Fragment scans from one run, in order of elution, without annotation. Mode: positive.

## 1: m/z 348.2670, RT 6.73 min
```
#1 209.201:100
#2 112.112:32
#3 210.207:14
#4 112.119:7
#5 237.197:6
```

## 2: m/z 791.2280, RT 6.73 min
```
#1 407.112:100
#2 791.235:47
#3 408.116:12
```

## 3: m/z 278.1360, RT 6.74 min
```
#1 150.092:100
#2 201.048:53
#3 260.167:13
#4 232.167:7
#5 232.179:5
```

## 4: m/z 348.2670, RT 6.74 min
```
#1 209.201:100
#2 112.112:51
#3 210.206:17
#4 140.107:9
#5 237.194:5
#6 127.122:5
```

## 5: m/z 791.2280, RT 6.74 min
```
#1 407.113:100
#2 407.134:22
#3 759.330:17
#4 287.177:17
#5 732.363:12
#6 791.221:10
#7 208.082:9
#8 513.298:8
#9 293.075:8
#10 527.131:7
#11 409.122:6
#12 457.202:6
#13 303.130:5
#14 756.417:5
#15 528.162:5
#16 636.345:5
#17 751.246:5
#18 207.076:5
#19 405.147:5
#20 527.149:5
#21 537.186:4
#22 600.273:4
#23 763.496:4
#24 560.255:4
#25 710.195:4
#26 482.152:4
#27 501.240:4
```

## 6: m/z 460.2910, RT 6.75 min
```
#1 361.214:100
#2 333.219:31
#3 362.220:10
#4 361.235:6
#5 296.171:5
#6 334.220:4
```

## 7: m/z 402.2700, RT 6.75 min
```
#1 181.137:100
#2 163.124:88
#3 140.107:11
#4 320.227:10
#5 182.140:9
#6 302.216:9
#7 165.056:7
#8 263.212:7
#9 81.044:6
#10 385.206:6
#11 109.076:5
#12 97.044:5
#13 380.267:5
#14 109.070:4
```

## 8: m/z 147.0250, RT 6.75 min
```
#1 102.034:100
#2 130.029:66
#3 92.050:58
#4 120.046:52
#5 129.047:29
#6 77.040:21
#7 104.049:21
#8 65.037:19
#9 65.042:12
#10 93.053:9
#11 103.045:8
#12 104.063:8
#13 131.037:6
#14 120.090:5
#15 75.025:5
#16 127.056:5
```

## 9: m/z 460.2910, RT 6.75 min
```
#1 361.214:100
#2 333.217:30
#3 362.218:15
#4 378.239:8
#5 333.234:6
#6 388.245:6
#7 207.070:5
#8 373.250:5
#9 205.055:5
#10 247.104:4
```

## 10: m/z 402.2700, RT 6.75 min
```
#1 163.124:100
#2 181.133:74
#3 181.144:67
#4 182.143:10
#5 164.126:9
#6 183.082:7
#7 275.132:6
#8 218.083:6
#9 152.109:6
#10 140.104:6
#11 140.112:5
#12 164.136:5
#13 291.207:5
#14 182.149:5
#15 321.230:5
#16 315.203:5
#17 263.204:5
#18 385.221:5
#19 149.057:5
#20 384.203:4
#21 208.075:4
#22 214.806:4
#23 251.216:4
```

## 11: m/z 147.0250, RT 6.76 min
```
#1 130.029:100
#2 102.035:78
#3 92.051:65
#4 120.045:55
#5 104.052:42
#6 129.048:34
#7 77.038:32
#8 102.040:30
#9 65.039:25
#10 92.045:24
#11 91.058:21
#12 120.051:16
#13 105.070:12
#14 129.032:10
#15 91.051:9
#16 77.042:9
#17 104.044:9
#18 103.041:8
#19 104.063:7
#20 131.041:7
#21 119.085:7
#22 115.052:6
#23 117.073:6
#24 117.078:5
#25 121.088:5
#26 91.042:4
#27 93.052:4
```

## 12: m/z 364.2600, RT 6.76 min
```
#1 100.113:100
#2 183.113:28
#3 265.190:25
#4 232.134:23
#5 83.087:20
#6 323.128:15
#7 91.054:14
#8 310.265:13
#9 285.174:12
#10 197.030:11
#11 180.111:11
#12 149.023:10
#13 140.114:9
#14 321.211:8
#15 101.035:8
#16 221.120:8
#17 196.990:7
#18 328.255:7
#19 347.202:7
#20 278.119:7
#21 168.016:6
#22 267.072:6
#23 306.066:6
#24 282.193:6
#25 307.067:6
#26 266.111:6
#27 301.196:6
#28 321.156:6
#29 279.032:6
#30 183.126:6
#31 261.208:6
#32 276.173:6
#33 83.091:6
#34 252.194:6
#35 180.100:5
#36 229.132:5
```

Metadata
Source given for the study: cover crops
Preparation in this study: Root exudates analyzed by UPLC coupled to Xevo G2-XS Q-TOF mass spectrometer in fast DDA mode.
Material: root exudate
Project: CoverCrop RootExudates LCMS/MS DDA
